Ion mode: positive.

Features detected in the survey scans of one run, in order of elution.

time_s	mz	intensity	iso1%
203	524.743	3.3e1	-
203	190.045	2.3e1	-
204	599.148	4.2e1	-
204	389.230	2.1e1	-
204	551.917	6.6e1	-
204	552.584	2.8e1	-
205	341.132	3.3e1	-
206	259.114	2.2e1	-
207	395.132	2.9e1	-
207	141.958	2.4e1	-
207	303.143	3.5e1	-
208	158.962	7.4e1	-
208	111.020	2.8e1	-
209	265.153	2.4e1	-
210	583.161	4.1e1	-
212	130.968	4.5e1	-
212	259.109	2.5e1	-
212	691.115	2.9e1	-
213	117.090	6.0e1	-
213	594.795	3.1e1	-
214	279.137	7.7e1	-
214	127.075	4.4e1	-
214	457.110	4.3e1	-
214	703.204	3.0e1	-
214	334.038	5.3e1	-
215	377.179	5.2e1	-
215	295.125	3.6e1	-
216	608.105	7.4e1	-
216	583.364	6.6e1	-
216	1214.200	6.5e1	98
216	1183.275	5.4e1	-
216	634.052	4.2e1	-
216	619.112	2.6e1	-
217	680.069	3.3e1	52
218	495.300	2.9e1	-
218	130.156	2.6e1	-
219	727.201	5.7e1	-
219	113.964	5.5e1	-
220	177.057	5.5e1	-
220	444.201	4.7e1	-
220	467.117	9.4e1	-
221	452.170	4.3e1	-
222	366.283	3.1e1	-
223	773.212	6.7e1	50
223	616.256	2.7e1	-
223	158.962	7.9e1	-
223	113.965	4.5e1	-
226	186.959	2.4e1	-
226	409.180	5.1e1	-
227	743.202	6.2e1	-
228	1215.223	6.2e1	-
228	607.599	4.3e1	-
228	634.066	2.9e1	-
228	338.548	2.8e1	-
229	1183.272	8.6e1	-
229	1217.227	2.6e1	-
229	579.130	9.3e1	-
229	680.073	5.0e1	63
230	343.134	4.3e1	-
231	608.094	7.5e1	-
231	634.055	6.9e1	-
231	608.609	3.4e1	47
231	431.270	2.3e1	-
232	1741.444	6.9e1	-
232	635.070	6.2e1	51
232	1199.229	4.8e1	-
232	619.082	2.9e1	-
233	1167.276	5.4e1	-
233	600.107	4.7e1	39
233	440.118	2.2e1	-
233	1129.301	9.1e1	-
233	1131.307	2.9e1	-
234	233.086	9.9e1	-
235	1175.292	3.2e1	-
235	209.153	7.2e1	-
235	1886.397	4.1e1	-
235	411.192	2.7e1	-
236	616.115	7.3e1	-
236	448.101	2.9e1	-
236	349.146	2.4e1	-
236	1273.215	2.1e1	-
236	627.156	8.1e1	29
236	447.088	6.9e1	-
236	649.109	3.6e1	-
236	1278.249	2.4e1	-
236	1259.243	2.2e1	-
237	515.139	9.0e1	-
237	649.118	3.5e1	-
237	681.160	3.5e1	-
237	625.149	3.4e1	-
237	1272.234	2.8e1	-
237	662.073	2.6e1	-
238	787.209	5.1e1	-
238	640.772	3.0e1	-
238	339.107	2.1e1	-
239	423.156	4.1e1	-
239	141.961	3.4e1	-
242	263.136	2.5e1	-
242	155.072	2.2e1	-
242	583.159	2.1e1	-
